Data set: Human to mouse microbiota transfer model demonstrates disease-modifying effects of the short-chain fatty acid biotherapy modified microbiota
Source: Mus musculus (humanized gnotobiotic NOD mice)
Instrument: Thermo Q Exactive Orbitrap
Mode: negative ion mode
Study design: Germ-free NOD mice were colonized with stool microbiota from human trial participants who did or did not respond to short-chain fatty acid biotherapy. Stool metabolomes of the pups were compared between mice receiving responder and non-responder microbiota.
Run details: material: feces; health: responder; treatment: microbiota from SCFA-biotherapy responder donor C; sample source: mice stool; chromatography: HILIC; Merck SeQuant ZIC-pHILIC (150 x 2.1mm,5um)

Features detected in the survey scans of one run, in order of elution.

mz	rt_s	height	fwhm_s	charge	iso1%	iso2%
172.061	692	9.8e5	17	-	-	-
740.493	692	6.8e5	24	1	35	-
143.059	692	4.0e5	16	-	-	-
150.042	692	3.9e5	17	-	-	-
345.098	692	3.7e5	19	-	-	-
146.966	692	3.1e5	15	-	-	-
223.046	692	2.5e5	24	-	-	-
241.071	692	2.3e5	61	-	-	-
284.125	692	2.3e5	25	-	-	-
121.029	693	3.5e5	25	-	-	-
515.327	694	7.2e5	26	-	-	-
186.077	694	6.7e5	84	-	-	-
222.070	694	3.5e5	12	-	-	-
403.103	694	2.8e5	19	-	-	-
259.130	695	1.7e6	23	1	14	-
256.167	695	8.7e5	14	-	-	-
225.064	695	7.0e5	19	-	-	-
313.105	695	6.9e5	20	-	-	-
170.057	695	5.9e5	16	-	-	-
258.109	695	4.9e5	41	-	-	-
411.203	695	4.2e5	17	-	-	-
191.020	695	2.6e5	20	-	-	-
202.120	695	2.1e5	15	-	-	-
165.077	695	2.1e5	12	-	-	-
343.162	696	2.1e6	19	1	16	5
365.144	696	3.4e5	11	-	-	-
254.039	696	2.8e5	10	-	-	-
371.145	696	2.6e5	63	-	-	-
208.061	696	2.6e5	78	-	-	-
334.114	696	2.2e5	68	-	-	-
349.090	696	2.1e5	26	-	-	-
216.113	696	2.2e6	17	-	-	-
197.045	696	7.8e5	20	-	-	-
254.115	696	3.7e5	15	-	-	-
276.049	696	3.2e5	18	-	-	-
184.098	696	2.1e5	20	-	-	-
238.095	697	4.5e5	15	-	-	-
353.084	697	2.8e5	17	-	-	-
253.035	698	1.7e6	15	-	-	-
283.078	698	1.6e6	15	-	-	-
275.089	698	4.5e5	37	-	-	-
87.009	698	3.1e5	64	-	-	-
329.103	699	2.2e6	18	1	24	-
288.071	699	1.0e6	17	-	-	-
198.088	699	5.7e5	21	-	-	-
285.094	700	1.1e6	20	-	-	-
187.109	700	9.7e5	16	-	-	-
220.082	700	7.3e5	67	-	-	-
249.109	700	3.6e5	13	-	-	-
455.167	700	2.4e5	32	-	-	-
205.072	701	2.4e6	44	-	-	-
215.056	701	2.2e6	20	1	9	-
128.035	701	2.2e6	48	1	7	-
147.030	701	1.2e6	15	-	-	-
129.019	701	7.3e5	19	-	-	-
223.101	701	3.0e5	15	-	-	-
320.078	701	2.3e5	26	-	-	-
167.035	701	2.3e5	28	-	-	-
511.177	702	4.2e5	19	-	-	-
228.051	702	3.6e5	23	-	-	-
339.119	702	2.5e5	27	-	-	-
172.991	703	3.6e5	17	-	-	-
164.035	703	2.4e5	37	-	-	-
412.186	703	2.3e5	15	-	-	-
130.098	703	2.2e5	66	-	-	-
175.072	704	1.1e6	19	-	-	-
133.051	704	1.1e6	27	-	-	-
244.082	704	9.2e5	130	-	-	-
395.120	704	6.0e5	18	-	-	-
513.194	704	5.0e5	18	-	-	-
256.059	704	3.7e5	15	-	-	-
263.023	704	3.1e5	26	-	-	-
132.067	704	2.4e5	22	-	-	-
310.054	704	2.3e5	22	-	-	-
258.075	705	4.3e5	18	-	-	-
217.035	705	3.1e5	31	-	-	-
173.045	705	2.7e5	38	-	-	-
355.115	705	2.6e5	25	-	-	-
258.061	706	4.2e5	16	-	-	-
349.162	706	3.6e5	15	-	-	-
351.086	706	2.7e5	29	-	-	-
515.198	706	2.1e5	49	-	-	-
347.147	706	6.2e5	19	1	23	-
269.078	706	3.7e5	17	-	-	-
344.098	706	3.1e5	16	-	-	-
318.083	707	2.3e6	21	-	-	-
274.141	707	1.4e6	16	1	14	-
329.147	707	9.9e5	25	1	16	-
138.067	707	4.2e5	28	-	-	-
453.151	707	3.2e5	23	-	-	-
311.088	707	2.6e5	10	-	-	-
152.029	707	2.4e5	12	-	-	-
365.135	707	2.2e5	8	-	-	-
173.008	708	3.6e5	15	-	-	-
289.056	708	2.5e5	25	-	-	-
180.041	709	9.7e5	16	-	-	-
415.172	709	2.8e5	57	-	-	-
94.980	710	1.7e6	21	-	-	-
211.072	710	3.2e5	16	-	-	-
187.966	710	2.9e5	19	-	-	-
306.064	710	2.1e5	37	-	-	-
220.039	711	1.6e6	15	-	-	-
182.057	711	1.0e6	26	-	-	-
225.099	711	2.4e5	20	-	-	-
251.056	711	2.1e5	54	-	-	-
319.115	712	7.6e5	17	-	-	-
174.041	712	3.0e5	37	-	-	-
563.139	713	3.5e5	25	-	-	-
123.045	713	2.8e5	22	-	-	-
152.996	714	8.8e5	17	-	-	-
299.124	714	2.8e5	21	-	-	-
218.067	715	1.1e6	20	-	-	-
290.122	715	5.2e5	32	-	-	-
431.082	715	5.0e5	24	-	-	-
219.051	715	4.9e5	17	-	-	-
293.109	715	3.4e5	27	-	-	-
304.041	715	3.4e5	33	-	-	-
313.074	715	2.6e5	36	-	-	-
323.124	715	2.6e5	16	-	-	-
399.150	715	2.4e5	86	-	-	-
345.080	715	2.4e5	14	-	-	-
250.039	716	7.4e5	18	-	-	-
264.061	716	3.5e5	14	-	-	-
374.070	717	5.7e5	16	-	-	-
317.083	717	3.7e5	16	-	-	-
290.061	717	3.5e5	19	-	-	-
334.052	717	3.2e5	11	-	-	-
399.083	717	2.4e5	19	-	-	-
187.061	717	6.8e5	27	-	-	-
234.038	717	5.5e5	24	-	-	-
232.028	717	4.8e5	19	-	-	-
581.182	717	3.0e5	15	-	-	-
222.040	718	2.2e6	15	1	15	-
238.058	718	1.9e6	16	-	-	-
273.109	718	5.1e5	70	-	-	-
137.061	718	4.6e5	15	-	-	-
244.021	718	3.9e5	17	-	-	-
505.166	718	3.8e5	15	-	-	-
311.137	718	3.3e5	16	-	-	-
255.050	718	2.8e5	24	-	-	-
407.165	718	2.3e5	23	-	-	-
432.150	718	2.2e5	74	-	-	-
312.070	719	1.4e6	38	-	-	-
165.077	719	2.2e5	15	-	-	-
260.040	720	3.3e5	17	-	-	-
290.033	720	2.4e5	8	-	-	-
173.082	721	1.2e6	30	1	14	-
178.051	721	7.0e5	15	-	-	-
138.056	721	3.7e5	59	-	-	-
544.186	721	3.0e5	15	-	-	-
321.061	721	2.4e5	20	-	-	-
183.041	721	2.1e5	21	-	-	-
253.093	722	2.0e6	19	1	12	-
292.091	722	1.0e6	29	-	-	-
150.017	722	2.9e5	32	-	-	-
287.124	722	2.2e5	24	-	-	-
274.055	723	8.4e5	15	-	-	-
176.035	723	7.3e5	17	-	-	-
290.143	723	2.9e5	5	-	-	-
298.092	723	2.1e5	60	-	-	-
282.097	723	2.1e5	80	-	-	-
205.035	724	9.2e5	30	-	-	-
305.135	724	3.4e5	12	-	-	-
157.025	724	2.2e5	15	-	-	-
209.057	724	2.2e5	24	-	-	-
425.167	724	2.2e5	25	-	-	-
285.095	724	2.1e5	15	-	-	-
305.021	725	5.5e5	14	-	-	-
162.077	725	3.8e5	16	-	-	-
364.125	725	3.3e5	18	-	-	-
403.145	725	2.4e5	18	-	-	-
370.134	725	2.1e5	10	-	-	-
204.030	726	1.7e6	23	-	-	-
211.028	726	1.5e6	14	-	-	-
243.124	726	7.6e5	58	-	-	-
240.099	726	3.8e5	35	-	-	-
372.150	726	3.6e5	13	-	-	-
150.055	726	3.2e5	18	-	-	-
119.048	726	3.0e5	14	-	-	-
225.049	726	2.6e5	25	-	-	-
385.060	726	2.6e5	17	-	-	-
140.035	726	2.4e5	78	-	-	-
323.083	727	1.8e6	19	-	-	-
361.126	727	9.4e5	24	1	22	-
160.040	727	4.0e5	23	-	-	-
283.987	727	2.8e5	16	-	-	-
207.039	727	2.5e5	16	-	-	-
383.108	727	2.3e5	9	-	-	-
408.151	727	2.2e5	30	-	-	-
239.103	727	1.1e6	23	-	-	-
205.054	727	2.8e5	16	-	-	-
94.980	728	1.9e6	5	-	-	-
244.046	728	1.6e6	12	-	-	-
171.027	728	9.7e5	16	-	-	-
413.080	728	6.1e5	26	-	-	-
345.066	728	5.0e5	17	-	-	-
185.057	728	4.7e5	15	-	-	-
149.025	728	4.2e5	15	-	-	-
233.028	728	3.0e5	16	-	-	-
149.062	728	2.9e5	15	-	-	-
211.020	728	2.9e5	15	-	-	-
827.165	728	2.6e5	24	-	-	-
407.068	728	2.4e5	16	-	-	-
113.036	728	2.2e5	36	-	-	-
255.135	729	2.0e6	16	1	12	-
276.109	729	8.0e5	55	-	-	-
372.025	729	6.3e5	17	-	-	-
149.033	729	4.9e5	20	-	-	-
149.056	729	3.6e5	22	-	-	-
277.116	729	3.5e5	15	-	-	-
324.088	729	3.0e5	16	-	-	-
338.095	729	2.5e5	27	-	-	-
118.041	729	2.3e5	18	-	-	-
237.088	729	2.3e5	24	-	-	-
280.081	729	2.1e5	31	-	-	-
203.067	730	1.5e6	26	-	-	-
119.035	730	7.3e5	30	-	-	-
306.120	730	4.9e5	96	-	-	-
190.054	730	4.6e5	21	-	-	-
206.067	730	3.8e5	27	-	-	-
283.130	730	2.2e5	18	-	-	-
302.107	731	1.8e6	27	-	-	-
162.031	731	1.0e6	20	-	-	-
128.072	731	6.8e5	16	-	-	-
131.035	731	6.7e5	21	-	-	-
203.092	731	6.5e5	43	-	-	-
252.049	731	3.1e5	46	-	-	-
276.992	731	2.4e5	15	-	-	-
234.062	731	2.2e5	22	-	-	-
316.115	732	1.0e6	29	-	-	-
231.087	732	9.7e5	74	-	-	-
240.087	732	4.4e5	52	-	-	-
302.045	732	3.2e5	15	-	-	-
198.077	732	3.1e5	50	-	-	-
413.581	732	2.6e5	23	-	-	-
308.088	732	2.3e5	5	-	-	-
167.046	732	2.2e5	28	-	-	-
473.150	732	2.1e5	10	-	-	-
388.063	732	2.1e5	23	-	-	-
258.098	733	9.8e5	56	-	-	-
157.062	733	5.5e5	16	-	-	-
179.035	733	5.3e5	31	-	-	-
218.994	733	4.8e5	13	-	-	-
149.068	733	4.2e5	5	-	-	-
269.126	733	2.6e5	17	-	-	-
347.097	733	2.6e5	16	-	-	-
316.066	734	9.3e5	23	-	-	-
192.043	734	4.8e5	22	2	33	-
293.045	734	2.8e5	20	-	-	-
370.135	734	2.5e5	7	-	-	-
387.060	735	1.2e6	61	-	-	-
302.136	736	4.6e5	35	-	-	-
569.114	736	3.7e5	19	-	-	-
244.094	737	5.0e5	25	-	-	-
389.167	737	2.4e5	10	-	-	-
385.092	738	1.1e6	21	1	30	-
132.066	738	3.6e5	16	-	-	-
188.093	738	3.4e5	32	-	-	-
268.013	738	3.2e5	17	-	-	-
369.178	738	3.1e5	21	-	-	-
287.137	738	2.9e5	15	-	-	-
215.056	738	1.9e6	20	1	13	-
207.051	738	1.6e6	20	-	-	-
228.088	738	6.9e5	72	-	-	-
255.039	738	4.3e5	14	-	-	-
261.097	738	3.1e5	22	-	-	-
256.071	738	2.3e5	26	-	-	-
338.049	738	2.3e5	22	-	-	-
181.018	739	7.3e5	18	-	-	-
333.145	739	7.1e5	15	-	-	-
259.071	739	6.2e5	15	-	-	-
387.140	739	3.7e5	38	-	-	-
356.059	739	2.5e5	14	-	-	-
344.146	739	2.1e5	25	-	-	-
276.081	740	3.9e5	15	-	-	-
458.153	740	2.3e5	25	-	-	-
122.085	741	1.5e6	16	-	-	-
272.125	741	1.2e6	15	1	13	-
215.092	741	7.5e5	57	-	-	-
400.867	741	5.2e5	61	-	-	-
381.028	741	4.5e5	24	-	-	-
282.060	741	2.9e5	45	-	-	-
383.025	741	2.5e5	29	-	-	-
355.162	741	2.4e5	23	-	-	-
239.115	742	9.3e5	16	-	-	-
210.077	742	6.1e5	28	-	-	-
143.046	742	2.2e5	17	-	-	-
511.085	743	1.7e6	15	1	17	-
200.056	743	1.3e6	51	-	-	-
533.066	743	3.3e5	15	-	-	-
220.072	743	2.6e5	23	-	-	-
309.061	743	2.5e5	25	-	-	-
269.069	744	2.0e6	19	1	10	-
320.099	744	5.1e5	54	-	-	-
172.024	744	2.7e5	18	-	-	-
94.980	745	1.9e6	10	-	-	-
204.051	745	7.4e5	29	-	-	-
272.922	745	5.5e5	70	-	-	-
222.070	745	3.3e5	17	-	-	-
423.224	745	2.1e5	16	-	-	-
152.986	745	2.1e5	20	-	-	-
187.109	746	1.6e6	15	1	12	-
171.041	746	1.5e6	20	1	12	19
312.914	746	4.9e5	71	-	-	-
268.924	746	3.4e5	49	-	-	-
209.091	746	3.3e5	11	-	-	-
233.103	747	1.2e6	46	-	-	-
216.099	747	1.1e6	19	-	-	-
334.896	747	8.7e5	77	-	-	-
264.060	747	6.0e5	16	-	-	-
196.036	747	4.2e5	15	-	-	-
240.028	747	2.6e5	15	-	-	-
135.535	747	2.2e5	7	-	-	-
253.035	747	2.1e5	35	-	-	-
204.913	747	2.1e5	85	-	-	-
237.061	748	6.0e5	39	-	-	-
208.047	748	5.1e5	14	-	-	-
114.020	748	4.5e5	17	-	-	-
230.114	748	2.8e5	15	-	-	-
262.907	748	2.5e5	84	-	-	-
418.145	748	2.5e5	21	-	-	-
344.098	748	2.4e5	31	-	-	-
150.042	748	7.4e5	17	-	-	-
240.051	748	5.9e5	17	-	-	-
289.105	748	4.2e5	47	-	-	-
341.099	748	3.2e5	23	-	-	-
127.897	748	2.6e5	102	-	-	-
427.145	748	2.4e5	17	-	-	-
185.012	749	1.9e6	13	-	-	-
160.061	749	4.3e5	69	-	-	-
89.024	749	3.7e5	67	-	-	-
197.056	749	3.4e5	20	-	-	-
87.009	749	2.7e5	47	-	-	-
180.078	750	1.8e6	25	-	-	-
136.088	750	8.9e5	23	-	-	-
242.114	750	4.2e5	14	-	-	-
341.147	750	2.8e5	15	-	-	-
217.119	750	2.5e5	19	-	-	-
242.052	750	2.3e5	24	-	-	-
202.060	751	5.5e5	28	-	-	-
137.035	751	4.7e5	31	-	-	-
203.997	751	2.9e5	17	-	-	-
228.099	752	1.3e6	19	1	13	-
278.088	752	9.8e5	28	-	-	-
174.041	752	5.4e5	18	-	-	-
250.081	752	3.3e5	17	-	-	-
222.008	752	2.7e5	13	-	-	-
193.017	752	2.6e5	9	-	-	-
217.035	753	3.2e5	26	-	-	-
679.357	753	2.7e5	20	-	-	-
160.040	753	2.2e5	17	-	-	-
94.980	754	2.0e6	12	-	-	-
249.005	754	9.0e5	15	-	-	-
345.080	754	7.1e5	20	-	-	-
144.958	754	4.4e5	11	-	-	-
222.050	754	2.7e5	20	-	-	-
174.968	754	2.6e5	17	-	-	-
291.072	754	2.5e5	38	-	-	-
403.120	755	6.0e5	18	-	-	-
304.049	755	5.6e5	18	-	-	-
228.957	755	3.0e5	64	-	-	-
210.088	755	2.8e5	25	-	-	-
324.071	755	2.4e5	50	-	-	-
371.157	755	2.3e5	24	-	-	-
233.067	756	7.8e5	35	-	-	-
200.984	756	2.5e5	15	-	-	-
300.120	757	1.4e6	34	-	-	-
257.078	757	6.9e5	28	-	-	-
364.115	757	2.6e5	9	-	-	-
229.018	758	2.2e6	16	1	7	-
175.061	758	9.4e5	25	-	-	-
266.078	758	8.2e5	45	-	-	-
289.140	758	5.5e5	44	-	-	-
201.077	758	5.4e5	56	-	-	-
293.112	758	5.0e5	17	-	-	-
182.013	758	4.5e5	14	-	-	-
276.073	758	4.1e5	15	-	-	-
227.000	758	3.8e5	14	-	-	-
330.131	758	2.5e5	13	-	-	-
327.086	758	2.3e5	25	-	-	-
132.535	758	2.3e5	25	-	-	-
381.139	758	1.8e6	25	1	20	-
163.061	758	1.6e6	28	-	-	-
158.082	758	9.8e5	39	-	-	-
168.078	758	9.2e5	14	-	-	-
175.072	758	8.8e5	27	-	-	-
287.125	758	4.0e5	18	-	-	-
325.984	758	3.9e5	14	-	-	-
385.161	758	3.2e5	31	-	-	-
159.041	758	3.0e5	20	-	-	-
275.023	758	2.9e5	20	-	-	-
176.093	758	2.9e5	16	-	-	-
132.030	758	2.8e5	12	-	-	-
322.100	758	2.5e5	20	-	-	-
339.072	758	2.2e5	28	-	-	-
155.002	759	6.6e5	13	-	-	-
272.133	759	2.8e5	12	-	-	-
145.051	759	2.4e5	30	-	-	-
515.327	759	2.2e5	101	-	-	-
352.043	760	7.9e5	15	-	-	-
